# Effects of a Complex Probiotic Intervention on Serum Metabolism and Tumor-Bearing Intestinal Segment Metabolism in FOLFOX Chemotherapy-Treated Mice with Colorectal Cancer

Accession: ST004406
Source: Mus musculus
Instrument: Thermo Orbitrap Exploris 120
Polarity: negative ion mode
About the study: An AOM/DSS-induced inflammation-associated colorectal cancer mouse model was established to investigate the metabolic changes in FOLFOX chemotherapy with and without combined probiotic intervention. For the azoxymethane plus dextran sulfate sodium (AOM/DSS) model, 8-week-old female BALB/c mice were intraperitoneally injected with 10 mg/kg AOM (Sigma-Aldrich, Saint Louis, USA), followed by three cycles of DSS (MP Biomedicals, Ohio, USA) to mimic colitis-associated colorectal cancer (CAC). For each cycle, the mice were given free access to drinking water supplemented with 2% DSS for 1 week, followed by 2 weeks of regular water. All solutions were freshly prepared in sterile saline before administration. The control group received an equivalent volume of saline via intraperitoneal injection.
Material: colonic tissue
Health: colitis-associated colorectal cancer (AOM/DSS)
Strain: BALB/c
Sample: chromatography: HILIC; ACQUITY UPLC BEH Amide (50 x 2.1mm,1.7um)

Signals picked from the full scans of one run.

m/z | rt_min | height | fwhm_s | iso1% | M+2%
191.066 | 3.00 | 2.8e5 | 5 | - | -
278.087 | 3.00 | 2.6e5 | 2 | - | -
148.040 | 3.00 | 2.3e5 | 5 | - | -
307.122 | 3.00 | 2.3e5 | 3 | - | -
112.988 | 3.00 | 2.1e5 | 5 | - | -
214.011 | 3.00 | 1.8e5 | 5 | - | -
222.134 | 3.00 | 1.4e5 | 3 | - | -
214.048 | 3.02 | 7.5e5 | 4 | - | -
187.001 | 3.02 | 6.5e5 | 5 | - | -
396.978 | 3.02 | 5.1e5 | 6 | - | -
299.003 | 3.02 | 3.9e5 | 13 | - | -
238.993 | 3.02 | 3.4e5 | 5 | - | -
505.962 | 3.02 | 3.1e5 | 3 | - | -
407.986 | 3.02 | 2.3e5 | 3 | - | -
592.931 | 3.02 | 2.2e5 | 5 | - | -
887.731 | 3.02 | 2.1e5 | 5 | - | -
172.985 | 3.02 | 2.0e5 | 5 | - | -
1073.637 | 3.02 | 1.8e5 | 4 | - | -
410.001 | 3.02 | 1.6e5 | 3 | - | -
672.793 | 3.02 | 1.5e5 | 4 | - | -
454.917 | 3.03 | 1.5e6 | 3 | - | -
604.863 | 3.03 | 1.3e6 | 4 | 11 | 45
736.792 | 3.03 | 1.3e6 | 3 | 68 | 47
980.739 | 3.03 | 1.2e6 | 3 | 44 | 103
552.894 | 3.03 | 1.2e6 | 3 | - | -
550.875 | 3.03 | 1.0e6 | 6 | 28 | 51
452.899 | 3.03 | 9.1e5 | 5 | - | -
434.946 | 3.03 | 8.7e5 | 4 | - | -
835.763 | 3.03 | 8.2e5 | 3 | 82 | 43
436.904 | 3.03 | 7.8e5 | 3 | - | -
953.709 | 3.03 | 7.3e5 | 3 | 69 | 54
735.796 | 3.03 | 7.2e5 | 3 | - | -
336.970 | 3.03 | 7.0e5 | 4 | - | -
1002.697 | 3.03 | 6.9e5 | 3 | 70 | 54
356.939 | 3.03 | 6.8e5 | 3 | - | -
338.928 | 3.03 | 6.7e5 | 3 | - | -
952.713 | 3.03 | 6.6e5 | 3 | - | -
1080.707 | 3.03 | 6.1e5 | 3 | - | -
788.767 | 3.03 | 6.0e5 | 5 | - | -
855.730 | 3.03 | 5.9e5 | 4 | 67 | -
1078.716 | 3.03 | 5.8e5 | 2 | - | -
532.923 | 3.03 | 5.8e5 | 3 | - | -
854.737 | 3.03 | 5.6e5 | 3 | - | -
984.710 | 3.03 | 5.3e5 | 4 | 32 | -
1051.687 | 3.03 | 5.2e5 | 2 | 96 | 59
1001.702 | 3.03 | 5.0e5 | 3 | - | -
1082.694 | 3.03 | 4.7e5 | 3 | - | -
933.746 | 3.03 | 4.6e5 | 3 | - | -
534.881 | 3.03 | 4.4e5 | 3 | - | -
690.806 | 3.03 | 4.3e5 | 3 | - | -
786.280 | 3.03 | 4.0e5 | 3 | - | -
805.747 | 3.03 | 3.9e5 | 4 | - | -
902.730 | 3.03 | 3.8e5 | 2 | - | -
379.224 | 3.03 | 3.2e5 | 5 | - | -
836.264 | 3.03 | 3.2e5 | 3 | - | -
840.752 | 3.03 | 3.2e5 | 3 | - | -
353.208 | 3.03 | 3.1e5 | 4 | - | -
954.208 | 3.03 | 3.1e5 | 3 | 164 | -
835.270 | 3.03 | 3.0e5 | 3 | - | -
804.753 | 3.03 | 2.9e5 | 3 | - | -
688.304 | 3.03 | 2.9e5 | 4 | - | -
706.776 | 3.03 | 2.8e5 | 5 | - | -
412.955 | 3.03 | 2.8e5 | 7 | - | -
401.208 | 3.03 | 2.8e5 | 5 | - | -
853.743 | 3.03 | 2.8e5 | 3 | - | -
755.765 | 3.03 | 2.7e5 | 3 | - | -
630.899 | 3.03 | 2.7e5 | 3 | - | -
510.883 | 3.03 | 2.6e5 | 5 | - | -
246.020 | 3.03 | 2.6e5 | 4 | - | -
652.850 | 3.03 | 2.4e5 | 4 | - | -
510.933 | 3.03 | 2.4e5 | 4 | - | -
438.902 | 3.03 | 2.3e5 | 3 | - | -
666.802 | 3.03 | 2.2e5 | 3 | - | -
736.298 | 3.03 | 2.2e5 | 3 | - | -
412.906 | 3.03 | 2.2e5 | 5 | - | -
1152.641 | 3.03 | 2.0e5 | 3 | 92 | -
144.973 | 3.03 | 1.9e5 | 5 | - | -
240.951 | 3.03 | 1.9e5 | 3 | - | -
76.313 | 3.03 | 1.9e5 | 4 | - | -
377.208 | 3.03 | 1.7e5 | 5 | - | -
714.792 | 3.03 | 1.7e5 | 3 | - | -
355.918 | 3.03 | 1.6e5 | 3 | - | -
936.717 | 3.03 | 1.6e5 | 3 | - | -
730.840 | 3.03 | 1.5e5 | 7 | - | -
381.239 | 3.03 | 1.5e5 | 5 | - | -
398.976 | 3.03 | 1.4e5 | 6 | - | -
1103.165 | 3.03 | 1.3e5 | 3 | - | -
637.820 | 3.03 | 1.3e5 | 3 | - | -
212.957 | 3.03 | 1.2e5 | 8 | - | -
756.266 | 3.03 | 1.2e5 | 3 | - | -
159.965 | 3.04 | 9.0e5 | 18 | - | -
903.726 | 3.04 | 7.0e5 | 3 | 62 | 62
834.769 | 3.04 | 6.7e5 | 3 | - | -
1120.644 | 3.04 | 4.8e5 | 3 | 66 | 57
737.292 | 3.04 | 4.3e5 | 3 | 73 | -
707.772 | 3.04 | 4.1e5 | 5 | - | -
494.955 | 3.04 | 4.0e5 | 6 | 31 | 38
454.897 | 3.04 | 3.2e5 | 5 | - | -
1102.661 | 3.04 | 2.8e5 | 3 | 97 | -
345.213 | 3.04 | 2.7e5 | 4 | - | -
453.894 | 3.04 | 2.6e5 | 5 | - | -
1022.666 | 3.04 | 2.5e5 | 4 | 49 | -
1054.666 | 3.04 | 2.5e5 | 4 | 47 | -
97.978 | 3.04 | 2.5e5 | 4 | - | -
855.238 | 3.04 | 2.3e5 | 3 | - | -
1005.674 | 3.04 | 2.3e5 | 4 | 64 | -
905.220 | 3.04 | 2.3e5 | 4 | - | -
1004.189 | 3.04 | 2.3e5 | 5 | 158 | -
638.812 | 3.04 | 2.3e5 | 5 | - | -
1053.181 | 3.04 | 2.3e5 | 3 | 136 | -
639.804 | 3.04 | 2.1e5 | 7 | - | -
856.230 | 3.04 | 2.1e5 | 4 | - | -
904.227 | 3.04 | 2.0e5 | 3 | - | -
1071.654 | 3.04 | 2.0e5 | 3 | 94 | -
592.831 | 3.04 | 2.0e5 | 5 | - | -
436.944 | 3.04 | 1.9e5 | 3 | - | -
132.946 | 3.04 | 1.9e5 | 5 | - | -
788.265 | 3.04 | 1.8e5 | 5 | - | -
228.063 | 3.04 | 1.8e5 | 5 | - | -
715.791 | 3.04 | 1.8e5 | 3 | - | -
534.921 | 3.04 | 1.5e5 | 3 | - | -
708.271 | 3.04 | 1.2e5 | 5 | - | -
787.765 | 3.05 | 5.7e5 | 5 | - | -
756.761 | 3.05 | 4.7e5 | 5 | - | -
806.742 | 3.05 | 4.2e5 | 5 | - | -
885.745 | 3.05 | 3.9e5 | 4 | - | -
253.092 | 3.05 | 3.7e5 | 4 | - | -
906.707 | 3.05 | 3.4e5 | 5 | - | -
202.938 | 3.05 | 3.0e5 | 4 | - | -
657.788 | 3.05 | 2.4e5 | 7 | - | -
170.969 | 3.05 | 2.0e5 | 5 | - | -
1141.607 | 3.05 | 2.0e5 | 3 | - | -
391.151 | 3.05 | 2.0e5 | 3 | - | -
824.721 | 3.05 | 1.9e5 | 8 | - | -
789.756 | 3.05 | 1.8e5 | 5 | - | -
806.249 | 3.05 | 1.6e5 | 4 | - | -
857.221 | 3.05 | 1.5e5 | 5 | - | -
394.894 | 3.05 | 1.4e5 | 4 | - | -
740.270 | 3.05 | 1.3e5 | 6 | - | -
907.202 | 3.05 | 1.2e5 | 6 | 144 | -
219.098 | 3.06 | 1.3e6 | 3 | - | -
648.850 | 3.06 | 1.3e6 | 7 | 19 | 70
179.038 | 3.06 | 7.1e5 | 3 | - | -
119.016 | 3.06 | 6.9e5 | 3 | - | -
658.783 | 3.06 | 3.5e5 | 7 | - | -
173.008 | 3.06 | 3.2e5 | 3 | - | -
758.746 | 3.06 | 3.0e5 | 7 | - | -
190.035 | 3.06 | 2.9e5 | 6 | - | -
159.029 | 3.06 | 2.8e5 | 16 | - | -
857.716 | 3.06 | 2.6e5 | 5 | - | -
440.139 | 3.06 | 2.5e5 | 6 | - | -
237.061 | 3.06 | 2.2e5 | 6 | - | -
742.777 | 3.06 | 2.1e5 | 7 | - | -
956.684 | 3.06 | 1.9e5 | 5 | - | -
86.024 | 3.06 | 1.7e5 | 7 | - | -
329.193 | 3.06 | 1.6e5 | 4 | - | -
924.688 | 3.06 | 1.6e5 | 5 | - | -
691.783 | 3.06 | 1.4e5 | 7 | - | -
221.154 | 3.06 | 1.4e5 | 5 | - | -
758.252 | 3.06 | 1.3e5 | 7 | - | -
119.034 | 3.06 | 1.3e5 | 2 | - | -
244.093 | 3.07 | 4.5e5 | 3 | - | -
689.783 | 3.07 | 3.3e5 | 12 | - | -
708.766 | 3.07 | 3.2e5 | 7 | - | -
137.996 | 3.07 | 3.1e5 | 12 | - | -
134.047 | 3.07 | 3.0e5 | 3 | - | -
709.756 | 3.07 | 2.4e5 | 5 | 44 | -
147.946 | 3.07 | 2.0e5 | 8 | - | -
121.029 | 3.07 | 1.2e5 | 15 | - | -
608.799 | 3.07 | 1.2e5 | 7 | - | -
114.980 | 3.08 | 5.2e5 | 12 | - | -
659.774 | 3.08 | 2.5e5 | 6 | - | -
726.744 | 3.08 | 2.4e5 | 9 | 51 | -
826.712 | 3.08 | 1.9e5 | 5 | - | -
809.713 | 3.08 | 1.6e5 | 3 | - | -
908.682 | 3.08 | 1.5e5 | 3 | - | -
629.765 | 3.08 | 1.5e5 | 5 | - | -
159.077 | 3.09 | 1.2e6 | 3 | - | -
155.021 | 3.09 | 9.6e5 | 7 | - | -
158.970 | 3.09 | 7.5e5 | 11 | - | -
688.789 | 3.09 | 5.0e5 | 5 | - | -
154.037 | 3.09 | 4.6e5 | 12 | - | -
644.799 | 3.09 | 3.0e5 | 11 | 21 | 68
690.784 | 3.09 | 2.5e5 | 5 | - | -
102.056 | 3.09 | 2.5e5 | 4 | - | -
592.812 | 3.09 | 2.1e5 | 8 | - | -
660.763 | 3.09 | 1.9e5 | 5 | - | -
610.784 | 3.09 | 1.6e5 | 5 | - | -
609.791 | 3.09 | 1.5e5 | 6 | - | -
630.767 | 3.09 | 1.5e5 | 6 | - | -
679.741 | 3.09 | 1.4e5 | 5 | - | -
760.733 | 3.09 | 1.4e5 | 5 | - | -
928.646 | 3.09 | 1.2e5 | 4 | - | -
678.747 | 3.09 | 1.2e5 | 5 | - | -
546.822 | 3.10 | 5.1e5 | 9 | 12 | 44
590.811 | 3.10 | 5.0e5 | 7 | - | -
112.985 | 3.10 | 2.7e5 | 7 | - | -
396.856 | 3.10 | 1.6e5 | 9 | - | -
828.688 | 3.10 | 1.6e5 | 4 | 57 | -
661.761 | 3.10 | 1.4e5 | 6 | - | -
116.959 | 3.10 | 1.3e5 | 7 | - | -
105.019 | 3.10 | 1.3e5 | 14 | - | -
790.735 | 3.10 | 1.3e5 | 5 | 53 | -
680.733 | 3.10 | 1.2e5 | 5 | - | -
448.845 | 3.12 | 1.1e6 | 9 | 9 | 35
189.087 | 3.12 | 8.5e5 | 3 | - | -
492.834 | 3.12 | 5.1e5 | 9 | - | -
233.077 | 3.12 | 5.0e5 | 3 | - | -
72.993 | 3.12 | 4.0e5 | 11 | - | -
628.768 | 3.12 | 3.7e5 | 7 | - | -
532.790 | 3.12 | 1.9e5 | 7 | - | -
160.949 | 3.12 | 1.8e5 | 7 | - | -
630.747 | 3.12 | 1.7e5 | 5 | - | -
730.709 | 3.12 | 1.6e5 | 5 | - | -
532.768 | 3.12 | 1.5e5 | 5 | - | -
830.666 | 3.12 | 1.3e5 | 5 | 56 | -
334.837 | 3.13 | 1.4e6 | 9 | 5 | 26
432.814 | 3.13 | 8.1e5 | 7 | 9 | 38
135.029 | 3.13 | 5.0e5 | 7 | - | -
530.791 | 3.13 | 4.9e5 | 7 | - | -
254.890 | 3.13 | 2.4e5 | 10 | - | -
494.833 | 3.13 | 2.2e5 | 9 | - | -
592.789 | 3.13 | 1.6e5 | 4 | - | -
434.793 | 3.13 | 1.5e5 | 5 | - | -
691.766 | 3.13 | 1.3e5 | 5 | - | -
631.743 | 3.13 | 1.2e5 | 6 | 54 | -
252.892 | 3.14 | 1.0e6 | 10 | - | -
394.858 | 3.14 | 4.7e5 | 9 | - | -
591.808 | 3.14 | 2.6e5 | 10 | - | -
161.944 | 3.14 | 2.4e5 | 10 | - | -
117.954 | 3.14 | 1.8e5 | 11 | - | -
201.113 | 3.14 | 1.6e5 | 3 | - | -
390.803 | 3.14 | 1.4e5 | 6 | - | -
396.837 | 3.14 | 1.3e5 | 7 | - | -
236.860 | 3.15 | 1.3e6 | 10 | - | -
171.066 | 3.15 | 1.1e6 | 3 | - | -
304.114 | 3.15 | 6.1e5 | 3 | - | -
296.882 | 3.15 | 3.2e5 | 10 | - | -
181.014 | 3.15 | 2.4e5 | 12 | - | -
125.900 | 3.15 | 1.5e5 | 13 | - | -
292.827 | 3.15 | 1.4e5 | 9 | - | -
167.021 | 3.16 | 1.0e6 | 3 | - | -
238.858 | 3.16 | 2.6e5 | 10 | - | -
670.836 | 3.16 | 1.7e5 | 12 | - | -
175.072 | 3.17 | 6.2e5 | 3 | - | -
292.060 | 3.17 | 3.3e5 | 7 | - | -
215.103 | 3.17 | 2.3e5 | 5 | - | -
227.067 | 3.18 | 5.9e5 | 8 | 10 | -
395.853 | 3.18 | 3.3e5 | 11 | - | -
493.831 | 3.18 | 2.8e5 | 10 | - | -
572.859 | 3.18 | 2.7e5 | 10 | - | -
451.820 | 3.18 | 1.6e5 | 10 | - | -
530.848 | 3.18 | 1.4e5 | 10 | - | -
142.025 | 3.18 | 1.4e5 | 14 | - | -
337.812 | 3.18 | 1.3e5 | 9 | - | -
174.040 | 3.18 | 1.2e5 | 5 | - | -
474.882 | 3.19 | 3.7e5 | 10 | - | -
228.027 | 3.19 | 3.0e5 | 5 | - | -
242.043 | 3.19 | 2.3e5 | 3 | - | -
353.843 | 3.21 | 2.8e5 | 10 | - | -
274.104 | 3.21 | 2.7e5 | 3 | - | -
297.876 | 3.21 | 1.7e5 | 10 | - | -
515.101 | 3.22 | 6.2e5 | 3 | - | -
196.001 | 3.22 | 3.1e5 | 5 | - | -
432.871 | 3.22 | 2.6e5 | 10 | - | -
135.023 | 3.22 | 1.9e5 | 4 | - | -
303.059 | 3.22 | 1.7e5 | 2 | - | -
416.840 | 3.22 | 1.5e5 | 9 | - | -
392.936 | 3.23 | 2.1e5 | 9 | - | -
490.913 | 3.23 | 1.9e5 | 9 | - | -
217.107 | 3.23 | 1.3e5 | 3 | - | -
162.939 | 3.24 | 1.1e6 | 8 | - | -
185.093 | 3.24 | 8.3e5 | 3 | - | -
376.905 | 3.24 | 5.4e5 | 9 | 9 | 23
334.895 | 3.24 | 4.4e5 | 9 | - | -
136.964 | 3.24 | 2.4e5 | 3 | - | -
246.013 | 3.24 | 2.3e5 | 4 | - | -
202.083 | 3.24 | 2.2e5 | 3 | - | -
243.038 | 3.24 | 1.7e5 | 4 | - | -
478.982 | 3.24 | 1.7e5 | 5 | - | -
294.959 | 3.24 | 1.2e5 | 8 | - | -
199.035 | 3.25 | 1.4e6 | 4 | - | -
128.035 | 3.25 | 1.3e6 | 4 | 5 | -
278.928 | 3.25 | 7.1e5 | 8 | 6 | 13
294.028 | 3.25 | 3.5e5 | 4 | - | -
236.918 | 3.25 | 2.9e5 | 8 | - | -
318.863 | 3.25 | 2.1e5 | 9 | - | -
379.879 | 3.25 | 1.7e5 | 6 | - | -
220.886 | 3.25 | 1.6e5 | 7 | - | -
458.908 | 3.26 | 1.5e5 | 4 | - | -
209.045 | 3.26 | 1.2e5 | 12 | - | -
254.015 | 3.28 | 1.0e6 | 3 | 7 | -
415.230 | 3.28 | 6.7e5 | 3 | - | -
306.039 | 3.28 | 6.5e5 | 3 | - | -
103.003 | 3.28 | 4.6e5 | 13 | - | -
321.082 | 3.28 | 3.7e5 | 2 | - | -
230.039 | 3.28 | 3.7e5 | 3 | - | -
360.931 | 3.28 | 3.3e5 | 4 | - | -
236.004 | 3.28 | 3.3e5 | 6 | - | -
290.087 | 3.28 | 2.2e5 | 3 | - | -
318.921 | 3.28 | 2.0e5 | 3 | - | -
376.962 | 3.28 | 1.7e5 | 4 | - | -
238.993 | 3.28 | 1.6e5 | 8 | - | -
220.944 | 3.28 | 1.5e5 | 3 | - | -
241.046 | 3.28 | 1.4e5 | 14 | - | -
331.054 | 3.28 | 1.3e5 | 4 | - | -
130.051 | 3.29 | 7.5e5 | 4 | - | -
508.963 | 3.29 | 6.8e5 | 2 | - | -
344.957 | 3.29 | 6.2e5 | 3 | - | -
360.988 | 3.29 | 5.9e5 | 3 | - | -
216.098 | 3.29 | 5.6e5 | 2 | - | -
442.991 | 3.29 | 5.6e5 | 3 | - | -
262.954 | 3.29 | 5.6e5 | 3 | - | -
485.001 | 3.29 | 4.8e5 | 5 | - | -
165.019 | 3.29 | 3.7e5 | 8 | - | -
278.986 | 3.29 | 1.7e5 | 3 | - | -
194.905 | 3.29 | 1.6e5 | 3 | - | -
434.947 | 3.30 | 3.6e5 | 3 | - | -
680.956 | 3.31 | 1.3e6 | 13 | 20 | -
334.048 | 3.31 | 1.1e6 | 3 | - | -
416.051 | 3.31 | 9.5e5 | 3 | - | -
545.970 | 3.31 | 8.4e5 | 12 | - | -
639.954 | 3.31 | 7.2e5 | 11 | - | -
252.045 | 3.31 | 7.0e5 | 3 | - | -
498.054 | 3.31 | 6.1e5 | 3 | - | -
686.021 | 3.31 | 5.5e5 | 2 | - | -
604.018 | 3.31 | 5.3e5 | 2 | - | -
161.056 | 3.31 | 5.2e5 | 4 | - | -
533.987 | 3.31 | 4.4e5 | 12 | - | -
884.954 | 3.31 | 3.6e5 | 11 | 49 | -
868.923 | 3.31 | 3.5e5 | 11 | - | -
659.949 | 3.31 | 3.5e5 | 11 | - | -
802.951 | 3.31 | 3.3e5 | 13 | - | -
700.953 | 3.31 | 3.3e5 | 3 | - | -
733.937 | 3.31 | 2.8e5 | 11 | - | -
546.472 | 3.31 | 2.7e5 | 11 | - | -
671.932 | 3.31 | 2.6e5 | 11 | - | -
518.100 | 3.31 | 2.6e5 | 3 | - | -
822.978 | 3.31 | 2.1e5 | 10 | - | -
173.017 | 3.32 | 1.4e6 | 3 | - | -
591.022 | 3.32 | 1.3e6 | 6 | 16 | -
586.972 | 3.32 | 1.2e6 | 11 | - | -
821.000 | 3.32 | 1.1e6 | 5 | 16 | -
762.958 | 3.32 | 1.1e6 | 11 | 18 | -
696.987 | 3.32 | 1.1e6 | 12 | 49 | -
627.974 | 3.32 | 9.9e5 | 5 | 38 | -
615.991 | 3.32 | 9.4e5 | 3 | - | -
715.036 | 3.32 | 9.0e5 | 3 | 25 | -
668.975 | 3.32 | 8.4e5 | 3 | - | -
606.968 | 3.32 | 8.1e5 | 10 | - | -
844.961 | 3.32 | 7.7e5 | 6 | - | -
647.970 | 3.32 | 6.7e5 | 3 | - | -
709.977 | 3.32 | 5.9e5 | 3 | - | -
778.990 | 3.32 | 5.9e5 | 11 | - | -
926.963 | 3.32 | 5.7e5 | 5 | - | -
903.002 | 3.32 | 5.6e5 | 5 | - | -
402.998 | 3.32 | 5.4e5 | 5 | - | -
594.988 | 3.32 | 4.9e5 | 7 | - | -
721.957 | 3.32 | 4.9e5 | 3 | - | -
688.972 | 3.32 | 4.5e5 | 3 | - | -
122.022 | 3.32 | 4.2e5 | 11 | - | -
587.473 | 3.32 | 4.1e5 | 11 | - | -
815.941 | 3.32 | 4.0e5 | 3 | - | -
803.958 | 3.32 | 3.8e5 | 5 | - | -
750.978 | 3.32 | 3.8e5 | 4 | - | -
774.939 | 3.32 | 3.8e5 | 3 | - | -
553.986 | 3.32 | 3.8e5 | 11 | - | -
860.993 | 3.32 | 3.7e5 | 4 | - | -
669.476 | 3.32 | 3.2e5 | 7 | - | -
950.924 | 3.32 | 3.0e5 | 5 | - | -
455.012 | 3.32 | 2.7e5 | 3 | - | -
320.996 | 3.32 | 2.6e5 | 7 | - | -
791.981 | 3.32 | 2.6e5 | 5 | - | -
1008.967 | 3.32 | 2.4e5 | 4 | - | -
616.494 | 3.32 | 2.4e5 | 10 | - | -
966.957 | 3.32 | 2.2e5 | 5 | - | -
657.494 | 3.32 | 2.1e5 | 8 | - | -
635.989 | 3.32 | 2.1e5 | 7 | - | -
741.952 | 3.32 | 2.0e5 | 5 | - | -
722.458 | 3.32 | 1.9e5 | 5 | - | -
740.975 | 3.32 | 1.8e5 | 6 | - | -
904.983 | 3.32 | 1.7e5 | 5 | - | -
712.931 | 3.32 | 1.6e5 | 10 | - | -
763.460 | 3.32 | 1.6e5 | 6 | 127 | -
595.489 | 3.32 | 1.5e5 | 7 | - | -
673.026 | 3.32 | 1.5e5 | 6 | - | -
751.478 | 3.32 | 1.5e5 | 9 | - | -
660.452 | 3.32 | 1.3e5 | 10 | - | -
234.046 | 3.33 | 1.5e6 | 3 | - | -
365.115 | 3.33 | 1.5e6 | 2 | - | -
119.016 | 3.33 | 1.5e6 | 3 | - | -
179.037 | 3.33 | 1.4e6 | 3 | - | -
87.008 | 3.33 | 1.3e6 | 3 | - | -
562.057 | 3.33 | 1.3e6 | 3 | 19 | -
155.001 | 3.33 | 1.2e6 | 4 | - | -
529.121 | 3.33 | 1.2e6 | 2 | - | -
704.081 | 3.33 | 1.2e6 | 2 | 22 | -
447.118 | 3.33 | 1.2e6 | 2 | - | -
810.045 | 3.33 | 9.6e5 | 3 | - | -
255.109 | 3.33 | 8.6e5 | 3 | - | -
